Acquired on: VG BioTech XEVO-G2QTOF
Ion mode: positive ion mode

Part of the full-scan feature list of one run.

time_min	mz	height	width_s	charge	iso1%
5.52	510.174	9.3e1	4	-	-
5.52	511.185	9.1e1	6	-	-
5.55	525.285	5.9e1	2	-	-
5.56	509.172	2.3e2	4	-	-
5.57	510.183	6.2e1	3	-	-
5.58	529.211	5.5e1	5	-	-
5.58	526.263	3.8e1	5	-	-
5.63	674.231	1.4e3	3	1	43
5.63	164.036	3.8e2	2	-	-
5.63	494.187	9.9e1	2	-	-
5.63	122.027	8.2e1	3	-	-
5.63	656.228	2.6e2	2	-	-
5.63	676.218	2.0e2	1	-	-
5.64	657.215	1.3e2	2	-	-
5.65	493.198	1.2e2	1	-	-
5.65	476.177	9.2e1	3	-	-
5.74	493.200	1.7e2	6	-	-
5.77	591.161	8.7e1	7	-	-
5.79	484.201	5.8e2	10	1	23
5.79	465.179	1.9e2	7	-	-
5.79	611.170	1.0e2	4	-	-
5.79	466.196	7.5e1	8	-	-
5.81	610.158	2.9e2	9	-	-
5.81	465.200	8.4e1	8	-	-
5.81	430.154	3.8e1	6	-	-
5.82	511.200	1.9e2	13	1	15
5.82	494.192	7.5e1	10	-	-
5.83	483.202	1.9e3	11	-	-
5.83	609.165	7.6e2	10	-	-
5.83	493.180	2.2e2	12	-	-
5.83	475.170	6.0e1	12	-	-
5.87	485.221	1.2e2	8	-	-
5.88	465.192	3.0e2	9	-	-
5.89	171.080	4.1e1	8	-	-
5.91	511.215	6.9e1	3	-	-
6.03	491.178	2.7e2	3	-	-
6.04	491.164	3.7e2	2	-	-
6.05	492.174	1.3e2	3	-	-
6.06	159.077	2.8e1	2	-	-
6.08	624.187	1.5e2	1	-	-
